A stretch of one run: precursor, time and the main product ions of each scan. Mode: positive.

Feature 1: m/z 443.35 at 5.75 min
{81.0704, 671} {93.0703, 362} {95.0859, 999} {105.0701, 361} {107.0859, 671} {109.1015, 715} {119.0858, 496} {121.1014, 700} {133.1013, 506} {135.1169, 635} {137.1325, 336} {145.1013, 343} {147.1170, 515} {149.1325, 420} {159.1170, 411} {161.1327, 393} {175.1486, 343} {187.1481, 349}

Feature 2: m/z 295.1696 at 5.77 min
{81.0706, 34} {83.0861, 26} {95.0856, 29} {195.1171, 115} {222.1042, 31} {223.1118, 999} {224.1151, 105} {234.1038, 97} {235.1118, 303} {236.1152, 37} {237.0911, 60} {237.1262, 30} {251.1067, 28} {252.1143, 102} {253.1217, 82} {262.1351, 41} {277.1589, 198} {295.1697, 137}

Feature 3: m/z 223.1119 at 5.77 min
{153.0700, 21} {155.9747, 67} {156.9825, 20} {165.0698, 70} {167.0856, 32} {177.9567, 51} {179.0855, 28} {180.0934, 95} {181.0986, 18} {190.0777, 25} {195.0808, 31} {195.1170, 290} {196.1201, 35} {200.9722, 16} {205.1015, 48} {208.0883, 157} {209.0919, 16} {223.1118, 999}

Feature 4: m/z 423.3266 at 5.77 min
{81.0704, 534} {95.0859, 999} {105.0701, 416} {107.0859, 665} {109.1014, 743} {119.0857, 599} {121.1014, 729} {133.1012, 628} {135.1168, 545} {137.0961, 828} {145.1011, 466} {147.1167, 497} {149.1324, 372} {159.1168, 508} {161.1324, 470} {173.1325, 488} {175.1481, 403} {187.1479, 501}

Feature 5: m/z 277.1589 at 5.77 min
{55.0550, 55} {63.9935, 53} {81.0704, 74} {111.0809, 52} {219.1167, 56} {221.0963, 60} {222.1038, 159} {223.1115, 152} {234.1039, 489} {235.1116, 893} {236.1164, 133} {247.1117, 127} {248.1193, 140} {249.1273, 156} {249.1635, 53} {259.1484, 65} {262.1350, 291} {277.1586, 999}

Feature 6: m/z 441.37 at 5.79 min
{81.0704, 756} {95.0860, 999} {107.0859, 663} {109.1015, 743} {119.0857, 467} {121.1015, 702} {123.1171, 456} {133.1014, 515} {135.1170, 532} {137.1326, 473} {145.1011, 397} {147.1170, 484} {149.1324, 392} {159.1166, 412} {161.1327, 464} {173.1326, 340} {187.1482, 390} {201.1641, 391}

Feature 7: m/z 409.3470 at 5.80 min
{81.0704, 639} {93.0703, 429} {95.0860, 999} {107.0859, 749} {109.1015, 665} {119.0858, 551} {121.1014, 738} {133.1013, 639} {135.1169, 607} {145.1012, 707} {147.1169, 665} {149.1325, 564} {159.1168, 601} {161.1325, 642} {173.1325, 437} {175.1482, 687} {189.1638, 425} {201.1638, 752}

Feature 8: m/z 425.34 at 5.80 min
{81.0705, 536} {95.0861, 999} {107.0860, 563} {109.1016, 726} {119.0859, 455} {121.1015, 708} {123.1170, 346} {133.1016, 524} {135.1171, 510} {145.1015, 381} {147.1171, 451} {149.1326, 332} {159.1171, 350} {161.1325, 433} {173.1329, 327} {175.1488, 365} {187.1483, 388} {189.1641, 366}

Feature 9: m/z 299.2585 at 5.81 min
{55.0550, 420} {57.0706, 245} {67.0550, 312} {69.0706, 999} {81.0705, 636} {83.0861, 890} {93.0703, 193} {95.0860, 628} {97.1016, 781} {107.0859, 260} {109.1015, 391} {111.1172, 261} {121.1013, 390} {123.1169, 182} {133.1013, 214} {135.1171, 266} {147.1170, 179} {149.1327, 184}

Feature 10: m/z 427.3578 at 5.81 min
{81.0705, 572} {95.0861, 999} {105.0704, 341} {107.0859, 660} {109.1016, 608} {119.0860, 503} {121.1015, 602} {133.1014, 366} {135.1171, 471} {145.1012, 510} {147.1171, 487} {149.1325, 347} {159.1170, 389} {161.1325, 516} {177.1639, 359} {189.1638, 414} {191.1799, 471} {201.1640, 535}

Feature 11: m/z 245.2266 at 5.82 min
{67.0549, 338} {81.0705, 586} {91.0548, 336} {93.0704, 429} {95.0860, 667} {105.0703, 435} {107.0859, 348} {109.1016, 363} {119.0858, 571} {121.1015, 606} {133.1014, 807} {135.1170, 390} {147.1169, 666} {149.1326, 427} {161.1326, 670} {163.1481, 368} {175.1483, 508} {245.2266, 999}

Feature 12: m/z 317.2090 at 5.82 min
{86.9883, 44} {93.0704, 56} {113.9642, 59} {119.0859, 53} {121.1018, 49} {121.8827, 42} {123.1163, 52} {139.9877, 56} {308.8433, 43} {317.2094, 999}

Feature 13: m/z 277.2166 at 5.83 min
{55.0550, 166} {67.0549, 334} {69.0705, 194} {71.0861, 345} {79.0548, 483} {81.0704, 531} {83.0860, 149} {93.0703, 999} {95.0859, 442} {99.0810, 155} {105.0703, 159} {107.0858, 620} {109.1014, 149} {121.1014, 597} {135.1169, 755} {149.1325, 231} {179.1428, 148} {277.2162, 258}

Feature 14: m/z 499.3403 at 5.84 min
{64.0206, 64} {81.0704, 11} {93.0700, 7} {95.0859, 11} {109.1016, 10} {119.0859, 9} {133.1010, 8} {135.1169, 12} {147.1163, 7} {149.1330, 8} {161.1329, 12} {175.1484, 7} {205.1599, 7} {463.3193, 106} {464.3222, 21} {481.3297, 659} {482.3339, 119} {499.3382, 999}

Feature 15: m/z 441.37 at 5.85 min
{63.8957, 340} {81.0704, 558} {95.0860, 999} {107.0860, 586} {109.1016, 714} {119.0858, 416} {121.1014, 738} {123.1172, 440} {133.1014, 498} {135.1170, 483} {137.1326, 471} {147.1171, 410} {149.1323, 411} {159.1169, 379} {161.1326, 472} {173.1328, 327} {187.1482, 431} {201.1640, 396}

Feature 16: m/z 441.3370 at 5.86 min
{64.0094, 390} {81.0705, 676} {95.0860, 999} {107.0860, 451} {109.1015, 813} {119.0858, 418} {121.1015, 703} {123.1171, 406} {133.1014, 468} {135.1170, 599} {137.1327, 409} {147.1170, 403} {149.1327, 379} {161.1328, 437} {173.1326, 349} {175.1483, 344} {187.1483, 361} {201.1643, 374}

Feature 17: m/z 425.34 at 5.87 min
{81.0704, 568} {93.0704, 329} {95.0859, 999} {107.0858, 613} {109.1014, 690} {119.0857, 474} {121.1013, 777} {133.1014, 535} {135.1169, 514} {145.1012, 321} {147.1169, 581} {149.1325, 517} {159.1169, 379} {161.1326, 448} {177.1273, 324} {187.1480, 402} {189.1642, 331} {201.1639, 361}

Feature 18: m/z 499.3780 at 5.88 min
{63.9372, 413} {81.0703, 324} {95.0859, 513} {107.0858, 448} {109.1015, 523} {121.1015, 553} {133.1012, 539} {147.1172, 410} {159.1167, 378} {161.1326, 330} {187.1484, 378} {189.1638, 999} {227.1799, 334} {236.1485, 358} {245.1900, 356} {451.3549, 408} {481.3251, 305} {499.3727, 519}

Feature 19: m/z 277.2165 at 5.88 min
{55.0549, 189} {67.0548, 304} {69.0705, 227} {79.0548, 477} {81.0704, 487} {93.0703, 999} {95.0859, 371} {105.0702, 196} {107.0858, 563} {109.1014, 170} {119.0857, 208} {121.1013, 447} {133.1013, 174} {135.1168, 459} {147.1169, 170} {149.1325, 229} {235.1691, 352} {277.2161, 192}

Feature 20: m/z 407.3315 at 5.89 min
{85.0653, 504} {95.0859, 870} {107.0858, 506} {109.1015, 737} {119.0858, 578} {121.1014, 580} {133.1013, 718} {135.1169, 452} {145.1012, 519} {147.1168, 485} {159.1169, 691} {161.1325, 452} {173.1325, 654} {187.1482, 751} {199.1481, 424} {201.1638, 999} {215.1794, 482} {407.3304, 714}

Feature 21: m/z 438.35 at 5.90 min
{81.0704, 593} {95.0860, 999} {107.0859, 724} {109.1015, 868} {119.0858, 566} {121.1014, 873} {123.1171, 495} {133.1013, 648} {135.1169, 547} {147.1169, 669} {159.1169, 526} {161.1326, 667} {173.1325, 397} {175.1483, 486} {187.1483, 383} {189.1640, 396} {201.1639, 456} {203.1795, 395}

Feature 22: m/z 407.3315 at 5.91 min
{81.0705, 457} {85.0653, 487} {95.0860, 999} {107.0859, 593} {109.1015, 903} {119.0858, 650} {121.1014, 648} {133.1013, 746} {135.1170, 507} {145.1013, 600} {147.1170, 500} {159.1170, 694} {161.1326, 569} {173.1326, 559} {187.1483, 732} {201.1639, 873} {215.1796, 480} {407.3312, 512}

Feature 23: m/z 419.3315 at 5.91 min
{81.0704, 472} {95.0860, 772} {107.0859, 699} {109.1015, 722} {119.0858, 590} {121.1015, 712} {133.1013, 816} {137.0962, 697} {145.1013, 503} {147.1169, 557} {159.1169, 647} {161.1326, 657} {173.1326, 514} {175.1483, 621} {187.1482, 575} {189.1638, 497} {201.1638, 491} {419.3315, 999}

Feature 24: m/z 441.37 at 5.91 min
{81.0705, 588} {95.0860, 999} {107.0859, 674} {109.1016, 963} {119.0857, 353} {121.1015, 813} {123.1172, 457} {133.1012, 536} {135.1171, 695} {147.1170, 574} {149.1326, 575} {159.1171, 372} {161.1326, 543} {163.1485, 489} {175.1482, 350} {189.1638, 411} {201.1642, 318} {203.1799, 350}

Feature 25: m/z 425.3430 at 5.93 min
{81.0708, 462} {85.0656, 722} {95.0863, 999} {107.0863, 582} {109.1018, 784} {119.0863, 478} {121.1017, 649} {133.1018, 562} {135.1173, 619} {145.1018, 480} {147.1175, 630} {149.1332, 499} {159.1176, 545} {161.1330, 803} {187.1487, 899} {189.1647, 491} {201.1648, 931} {215.1800, 495}

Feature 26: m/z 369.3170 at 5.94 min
{81.0707, 999} {93.0707, 462} {95.0863, 845} {105.0706, 259} {107.0863, 741} {109.1019, 520} {119.0862, 242} {121.1018, 485} {123.1174, 641} {135.1174, 602} {137.1331, 258} {145.1019, 337} {147.1174, 331} {149.1331, 575} {161.1331, 314} {163.1487, 717} {199.1489, 244} {201.1646, 402}

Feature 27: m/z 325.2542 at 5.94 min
{81.0707, 273} {93.0707, 208} {95.0863, 378} {105.0706, 999} {107.0862, 242} {109.1019, 255} {119.0861, 471} {121.1018, 178} {131.0862, 250} {133.1017, 239} {145.1017, 273} {147.1171, 171} {157.1019, 206} {159.1174, 160} {171.1178, 174} {189.1644, 237} {307.2432, 292} {325.2539, 211}

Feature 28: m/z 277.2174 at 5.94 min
{55.0551, 281} {67.0550, 718} {69.0706, 674} {79.0549, 547} {81.0342, 640} {81.0705, 805} {91.0548, 295} {93.0705, 999} {95.0497, 560} {95.0861, 398} {105.0704, 319} {107.0861, 539} {109.1017, 307} {119.0861, 269} {133.1015, 336} {151.1120, 350} {165.1277, 268} {277.2166, 522}

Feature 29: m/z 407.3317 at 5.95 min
{81.0705, 485} {95.0861, 999} {107.0859, 716} {109.1015, 882} {119.0858, 540} {121.1014, 985} {133.1014, 790} {135.1171, 528} {145.1013, 526} {147.1171, 565} {159.1170, 564} {161.1325, 565} {173.1326, 600} {175.1482, 522} {187.1482, 728} {189.1638, 489} {201.1639, 668} {407.3314, 496}

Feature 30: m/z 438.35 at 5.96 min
{81.0705, 562} {95.0860, 999} {107.0860, 670} {109.1016, 783} {119.0858, 443} {121.1015, 775} {133.1014, 628} {135.0808, 366} {135.1171, 526} {145.1014, 400} {147.1171, 619} {149.1326, 384} {159.1172, 463} {161.1328, 524} {173.1326, 404} {175.1484, 448} {187.1483, 387} {189.1641, 387}

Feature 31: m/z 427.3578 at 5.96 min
{81.0706, 919} {93.0706, 426} {95.0861, 999} {107.0860, 915} {109.1017, 759} {119.0860, 394} {121.1016, 766} {123.1172, 995} {133.1015, 514} {135.1171, 938} {137.1327, 382} {145.1015, 438} {147.1170, 503} {149.1328, 786} {161.1327, 457} {163.1484, 900} {189.1638, 414} {201.1640, 704}

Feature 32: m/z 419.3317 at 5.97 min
{95.0859, 914} {107.0859, 941} {109.1015, 879} {119.0859, 642} {121.1013, 917} {133.1014, 816} {135.1168, 572} {137.0962, 761} {145.1014, 601} {147.1169, 754} {159.1169, 828} {161.1325, 790} {173.1324, 686} {175.1481, 687} {187.1484, 679} {189.1637, 692} {201.1642, 599} {419.3305, 999}

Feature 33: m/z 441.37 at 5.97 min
{81.0705, 742} {95.0859, 999} {107.0860, 839} {109.1015, 991} {119.0858, 606} {121.1015, 868} {123.1171, 472} {133.1013, 831} {135.1169, 902} {145.1012, 487} {147.1169, 745} {149.1325, 599} {159.1167, 676} {161.1325, 897} {163.1483, 485} {175.1482, 511} {187.1481, 499} {201.1638, 430}

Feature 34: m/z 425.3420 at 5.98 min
{81.0704, 338} {85.0653, 650} {95.0859, 668} {107.0859, 546} {109.1015, 773} {119.0857, 425} {121.1013, 554} {123.1171, 377} {133.1013, 999} {135.1168, 420} {145.1012, 445} {147.1169, 487} {149.1327, 325} {159.1167, 402} {161.1326, 696} {187.1483, 537} {201.1638, 480} {205.1588, 312}

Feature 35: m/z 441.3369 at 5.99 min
{81.0704, 515} {93.0702, 395} {95.0860, 999} {107.0859, 657} {109.1015, 803} {119.0858, 450} {121.1013, 735} {133.1014, 620} {135.1169, 673} {145.1012, 507} {147.1168, 694} {149.1326, 386} {159.1171, 487} {161.1324, 839} {173.1328, 381} {175.1482, 384} {187.1480, 406} {189.1636, 456}

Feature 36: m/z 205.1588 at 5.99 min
{91.0546, 97} {95.0858, 105} {105.0702, 306} {107.0858, 146} {109.1015, 107} {113.9640, 236} {119.0856, 96} {121.1013, 254} {131.9745, 86} {133.1013, 999} {135.1171, 89} {145.1013, 179} {147.1169, 104} {149.1324, 99} {159.1172, 87} {163.1482, 94} {187.1479, 128} {205.1585, 180}

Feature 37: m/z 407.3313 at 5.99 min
{81.0704, 476} {85.0653, 479} {95.0859, 999} {107.0858, 779} {109.1014, 831} {119.0857, 651} {121.1013, 895} {133.1012, 634} {135.1168, 485} {145.1012, 904} {147.1168, 707} {159.1168, 664} {161.1324, 715} {175.1482, 452} {187.1482, 774} {189.1639, 458} {201.1638, 890} {205.1587, 592}

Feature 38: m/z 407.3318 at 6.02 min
{81.0705, 536} {95.0860, 825} {107.0859, 775} {109.1016, 989} {119.0859, 678} {121.1014, 956} {133.1015, 623} {135.1170, 561} {145.1013, 704} {147.1168, 711} {159.1169, 710} {161.1326, 696} {173.1324, 559} {175.1481, 513} {187.1482, 885} {189.1639, 513} {201.1640, 954} {407.3307, 999}

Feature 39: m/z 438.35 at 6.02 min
{81.0705, 548} {93.0704, 366} {95.0860, 999} {107.0859, 696} {109.1016, 817} {119.0859, 551} {121.1016, 686} {133.1014, 611} {135.1171, 555} {145.1013, 397} {147.1171, 576} {149.1326, 363} {159.1170, 537} {161.1326, 519} {173.1328, 451} {175.1484, 442} {187.1484, 450} {201.1640, 448}

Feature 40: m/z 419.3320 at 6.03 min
{81.0704, 224} {95.0860, 999} {107.0859, 384} {109.1015, 574} {119.0858, 386} {121.1013, 291} {133.1012, 321} {137.0961, 263} {145.1013, 215} {147.1169, 246} {159.1171, 250} {161.1325, 222} {173.1328, 198} {189.1639, 434} {201.1638, 228} {203.1796, 639} {215.1796, 253} {419.3304, 427}

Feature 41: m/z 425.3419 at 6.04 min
{81.0703, 598} {95.0859, 853} {97.1015, 555} {107.0858, 908} {109.1014, 781} {119.0856, 588} {121.1013, 855} {123.1168, 415} {133.1011, 849} {135.1168, 587} {145.1012, 415} {147.1167, 594} {159.1169, 410} {161.1323, 422} {175.1479, 647} {187.1480, 999} {189.1635, 680} {201.1635, 627}

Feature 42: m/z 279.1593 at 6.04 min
{57.0706, 217} {63.8966, 112} {67.0549, 70} {69.0705, 49} {79.0547, 39} {81.0703, 97} {93.0704, 64} {94.0735, 29} {95.0859, 88} {107.0857, 48} {109.1014, 43} {121.1014, 37} {135.1170, 26} {149.0233, 999} {150.0270, 53} {211.1115, 47} {223.1115, 68} {261.1634, 29}

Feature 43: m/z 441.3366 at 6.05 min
{81.0705, 789} {93.0703, 420} {95.0860, 999} {107.0858, 697} {109.1015, 874} {119.0858, 535} {121.1014, 889} {123.1170, 526} {133.1013, 582} {135.1170, 699} {147.1170, 480} {149.1328, 431} {159.1166, 558} {161.1326, 577} {173.1329, 419} {175.1482, 455} {187.1481, 381} {201.1641, 446}

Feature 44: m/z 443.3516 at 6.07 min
{81.0704, 600} {95.0860, 896} {107.0859, 751} {109.1014, 920} {119.0857, 428} {121.1014, 933} {133.1012, 640} {135.1169, 697} {145.1013, 452} {147.1168, 621} {149.1327, 384} {161.1326, 429} {175.1482, 374} {177.1637, 999} {187.1484, 439} {189.1638, 842} {201.1640, 704} {203.1795, 530}

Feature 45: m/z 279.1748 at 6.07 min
{81.0704, 109} {149.0234, 407} {195.1169, 378} {211.1117, 734} {218.1089, 150} {219.1168, 267} {221.0968, 282} {221.1321, 381} {223.1118, 999} {231.1172, 131} {235.1124, 107} {235.1480, 326} {236.1195, 206} {237.1275, 473} {237.1629, 126} {246.1404, 214} {261.1638, 618} {279.1745, 330}

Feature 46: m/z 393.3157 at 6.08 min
{81.0703, 366} {95.0858, 808} {107.0857, 481} {109.1013, 573} {119.0856, 496} {121.1012, 672} {133.1012, 722} {135.1167, 362} {145.1012, 584} {147.1166, 540} {159.1166, 999} {161.1324, 511} {173.1323, 601} {185.1326, 370} {187.1479, 743} {189.1634, 405} {201.1638, 436} {393.3137, 372}

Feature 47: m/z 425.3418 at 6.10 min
{81.0704, 622} {95.0859, 999} {107.0858, 902} {109.1015, 981} {119.0858, 498} {121.1014, 959} {133.1013, 797} {135.1169, 637} {145.1012, 570} {147.1168, 658} {159.1170, 487} {161.1325, 499} {173.1326, 462} {175.1480, 455} {187.1482, 661} {189.1639, 987} {201.1639, 859} {215.1794, 551}

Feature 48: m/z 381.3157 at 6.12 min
{81.0704, 464} {93.0703, 352} {95.0859, 532} {107.0859, 440} {109.1015, 506} {119.0859, 362} {121.1014, 668} {123.1171, 302} {133.1013, 480} {135.1169, 999} {147.1169, 547} {149.1326, 424} {159.1168, 387} {161.1325, 692} {173.1326, 300} {175.1482, 425} {189.1638, 262} {381.3165, 236}

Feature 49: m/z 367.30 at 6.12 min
{81.0704, 180} {91.0547, 131} {93.0703, 179} {95.0860, 231} {105.0702, 215} {107.0859, 259} {109.1015, 184} {119.0858, 224} {121.1014, 215} {133.1013, 247} {135.1169, 260} {145.1012, 191} {147.1169, 999} {149.1326, 209} {159.1168, 126} {161.1325, 505} {175.1481, 135} {367.2988, 145}

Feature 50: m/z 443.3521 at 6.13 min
{63.9782, 383} {81.0703, 446} {95.0860, 582} {107.0859, 718} {109.1016, 507} {119.0856, 335} {121.1015, 724} {133.1015, 552} {135.1172, 464} {145.1013, 361} {147.1171, 367} {149.1326, 327} {177.1638, 999} {187.1486, 430} {189.1640, 735} {201.1640, 550} {203.1801, 551} {215.1802, 330}

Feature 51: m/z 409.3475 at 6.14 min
{81.0706, 562} {95.0861, 999} {107.0860, 664} {109.1016, 928} {119.0858, 480} {121.1016, 795} {123.1171, 529} {133.1014, 578} {135.1171, 682} {147.1171, 496} {149.1327, 661} {161.1326, 565} {163.1483, 456} {173.1329, 372} {175.1482, 472} {187.1484, 429} {189.1640, 422} {203.1799, 414}

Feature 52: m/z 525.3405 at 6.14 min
{114.0917, 9} {135.1169, 8} {309.1903, 11} {327.2020, 10} {345.2132, 13} {488.3689, 7} {488.9097, 7} {525.3405, 999}

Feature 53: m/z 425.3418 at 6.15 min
{81.0704, 707} {95.0859, 999} {107.0858, 581} {109.1014, 764} {119.0857, 446} {121.1013, 719} {123.1169, 458} {133.1012, 566} {135.1167, 621} {145.1011, 378} {147.1168, 528} {149.1324, 399} {159.1168, 334} {161.1325, 491} {175.1479, 363} {187.1482, 534} {189.1637, 417} {201.1638, 406}

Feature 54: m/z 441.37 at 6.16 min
{81.0704, 594} {93.0704, 299} {95.0859, 999} {107.0858, 687} {109.1014, 804} {119.0857, 479} {121.1013, 747} {123.1170, 419} {133.1011, 554} {135.1168, 603} {145.1013, 381} {147.1168, 470} {149.1325, 383} {159.1171, 375} {161.1326, 423} {175.1483, 337} {189.1638, 329} {201.1637, 379}

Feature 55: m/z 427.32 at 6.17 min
{81.0704, 599} {95.0859, 999} {107.0857, 576} {109.1014, 689} {121.1013, 872} {133.1012, 503} {135.1169, 685} {145.1012, 450} {147.1168, 488} {149.1324, 391} {159.1168, 723} {173.1326, 471} {187.1480, 595} {189.1638, 392} {201.1636, 380} {213.1638, 382} {228.1871, 408} {229.1945, 377}

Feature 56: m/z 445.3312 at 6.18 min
{81.0703, 527} {95.0858, 988} {107.0856, 601} {109.1013, 558} {111.0805, 439} {121.1012, 860} {133.1011, 535} {135.1168, 579} {139.0754, 445} {147.1167, 440} {149.1323, 476} {175.1481, 423} {177.1636, 999} {181.1221, 411} {187.1481, 479} {203.1793, 489} {213.1635, 562} {227.1795, 427}

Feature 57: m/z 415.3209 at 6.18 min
{69.0704, 193} {81.0703, 344} {95.0858, 600} {107.0858, 362} {109.1013, 332} {119.0856, 158} {121.1012, 599} {133.1011, 207} {135.1167, 361} {147.1167, 235} {149.1321, 159} {153.1272, 245} {175.1478, 263} {177.1635, 999} {181.1220, 184} {187.1479, 156} {203.1793, 192} {217.1947, 207}

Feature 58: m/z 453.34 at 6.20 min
{64.0124, 392} {81.0704, 532} {95.0860, 818} {107.0859, 752} {109.1014, 809} {119.0857, 544} {121.1014, 999} {123.1169, 464} {133.1013, 587} {135.1169, 662} {145.1013, 446} {147.1169, 595} {149.1325, 387} {159.1167, 538} {161.1326, 405} {173.1324, 460} {187.1480, 431} {453.3424, 784}

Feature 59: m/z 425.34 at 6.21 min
{81.0704, 516} {95.0859, 999} {107.0859, 595} {109.1015, 734} {119.0858, 446} {121.1014, 631} {123.1170, 392} {133.1012, 436} {135.1169, 503} {145.1013, 330} {147.1169, 416} {159.1169, 312} {161.1325, 432} {173.1326, 313} {175.1482, 344} {187.1480, 331} {189.1635, 329} {201.1639, 353}

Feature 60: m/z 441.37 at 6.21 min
{63.8968, 446} {81.0705, 627} {95.0860, 999} {107.0859, 624} {109.1015, 733} {119.0856, 465} {121.1014, 693} {123.1170, 504} {133.1013, 536} {135.1169, 671} {145.1014, 405} {147.1169, 630} {149.1324, 466} {159.1167, 408} {161.1326, 424} {173.1329, 352} {175.1484, 369} {187.1486, 335}

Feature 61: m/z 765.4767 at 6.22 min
{63.9567, 62} {63.9604, 39} {81.0704, 11} {95.0860, 28} {121.1017, 16} {135.1170, 11} {287.2213, 14} {349.1989, 181} {350.2029, 10} {383.2413, 42} {405.2234, 68} {423.2353, 458} {424.2384, 57} {439.2689, 15} {479.2622, 184} {480.2662, 15} {691.4422, 13} {765.4760, 999}

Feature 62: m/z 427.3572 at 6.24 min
{69.0705, 270} {81.0704, 558} {93.0702, 315} {95.0859, 999} {107.0858, 699} {109.1014, 702} {119.0857, 294} {121.1012, 824} {123.1169, 332} {133.1012, 361} {135.1168, 465} {147.1168, 300} {149.1325, 504} {163.1481, 322} {175.1482, 283} {177.1637, 952} {189.1637, 400} {203.1793, 428}

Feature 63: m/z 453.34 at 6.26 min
{81.0702, 715} {93.0700, 485} {95.0857, 921} {107.0856, 995} {109.1012, 844} {119.0854, 590} {121.1010, 999} {133.1009, 620} {135.1163, 669} {145.1007, 477} {147.1165, 526} {149.1326, 395} {159.1167, 644} {161.1318, 465} {173.1324, 629} {187.1477, 420} {201.1635, 394} {453.3423, 558}

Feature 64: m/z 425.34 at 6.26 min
{69.0705, 314} {81.0704, 576} {93.0704, 393} {95.0859, 999} {105.0702, 353} {107.0859, 609} {109.1015, 737} {119.0855, 423} {121.1014, 732} {123.1169, 403} {133.1012, 498} {135.1167, 522} {145.1010, 305} {147.1169, 483} {149.1328, 321} {161.1327, 399} {175.1483, 316} {189.1639, 345}

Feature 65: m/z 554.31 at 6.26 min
{63.9961, 256} {245.0839, 100} {291.0911, 112} {323.1283, 121} {382.1430, 112} {411.1827, 125} {423.2175, 95} {435.2215, 191} {437.2373, 212} {480.2174, 136} {482.2315, 353} {509.2581, 123} {511.2722, 999} {512.2759, 188} {513.2875, 414} {530.2993, 115} {531.2986, 385} {532.3013, 95}

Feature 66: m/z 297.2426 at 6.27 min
{55.0550, 72} {57.0342, 77} {57.0706, 195} {67.0548, 177} {69.0704, 128} {71.0861, 229} {81.0704, 333} {83.0860, 104} {93.0703, 82} {95.0859, 347} {107.0858, 97} {109.1014, 191} {119.0861, 71} {121.1013, 124} {135.1167, 82} {169.1586, 233} {183.1380, 999} {251.2361, 71}

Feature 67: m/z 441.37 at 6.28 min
{81.0703, 759} {93.0702, 374} {95.0859, 999} {107.0858, 628} {109.1014, 761} {119.0856, 534} {121.1012, 780} {123.1169, 939} {133.1013, 668} {135.1167, 744} {145.1011, 451} {147.1167, 537} {149.1323, 448} {159.1165, 394} {161.1323, 426} {187.1481, 420} {201.1635, 402} {227.1792, 420}

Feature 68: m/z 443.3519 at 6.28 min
{81.0703, 606} {95.0859, 999} {105.0701, 389} {107.0858, 808} {109.1014, 785} {119.0856, 468} {121.1014, 819} {123.1169, 571} {133.1012, 602} {135.1168, 543} {145.1011, 482} {147.1168, 473} {161.1324, 428} {177.1636, 984} {187.1482, 441} {189.1637, 715} {201.1636, 599} {203.1795, 481}

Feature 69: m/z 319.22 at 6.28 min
{71.0859, 19} {81.0703, 22} {95.0859, 30} {107.0497, 21} {107.0855, 17} {109.1013, 27} {118.0410, 31} {119.0862, 17} {135.0438, 20} {155.0000, 27} {182.9951, 85} {192.9795, 104} {210.9897, 999} {211.9931, 74} {229.0001, 83} {234.0064, 125} {319.2246, 106}

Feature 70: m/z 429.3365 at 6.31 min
{63.9402, 596} {81.0705, 515} {93.0703, 300} {95.0861, 770} {107.0859, 660} {109.1015, 536} {119.0858, 405} {121.1015, 999} {133.1012, 453} {135.1171, 757} {147.1170, 371} {161.1330, 325} {175.1485, 443} {177.1639, 506} {187.1483, 518} {189.1639, 779} {201.1640, 355} {203.1798, 505}

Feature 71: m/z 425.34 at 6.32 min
{81.0704, 491} {93.0703, 299} {95.0859, 999} {105.0701, 342} {107.0859, 625} {109.1014, 891} {119.0856, 347} {121.1012, 584} {123.1168, 453} {133.1012, 546} {135.1169, 548} {137.1323, 332} {147.1169, 380} {149.1325, 299} {159.1167, 356} {161.1329, 369} {189.1641, 340} {201.1638, 302}

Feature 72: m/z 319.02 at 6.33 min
{118.0411, 37} {135.0437, 21} {155.0000, 31} {180.9793, 25} {182.9948, 60} {192.9790, 110} {210.9897, 999} {211.9940, 49} {224.9690, 48} {229.0009, 56} {234.0060, 119}

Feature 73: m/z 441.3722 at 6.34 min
{63.9594, 282} {81.0704, 634} {95.0859, 787} {107.0857, 403} {109.1015, 474} {119.0857, 290} {121.1013, 447} {123.1169, 999} {133.1011, 339} {135.1169, 507} {137.1324, 478} {147.1169, 364} {149.1325, 341} {159.1167, 289} {161.1323, 327} {187.1478, 352} {227.1791, 350} {257.2263, 270}

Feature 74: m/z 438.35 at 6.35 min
{81.0704, 519} {95.0860, 999} {107.0859, 688} {109.1015, 815} {119.0857, 494} {121.1014, 702} {123.1170, 442} {133.1013, 657} {135.1169, 513} {145.1012, 362} {147.1169, 569} {159.1170, 500} {161.1326, 499} {173.1326, 401} {175.1483, 428} {187.1482, 380} {189.1639, 374} {201.1638, 363}

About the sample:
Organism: Euphorbiaceae
Instrument: Q-Exactive Plus
Preparation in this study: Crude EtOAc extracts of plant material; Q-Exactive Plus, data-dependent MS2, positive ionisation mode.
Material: plant crude extract
Extract: ethyl acetate
Method: Q-Exactive Plus, ddMS2, positive mode
Setting: New Caledonia
Study: New Caledonian Euphorbiaceae part1
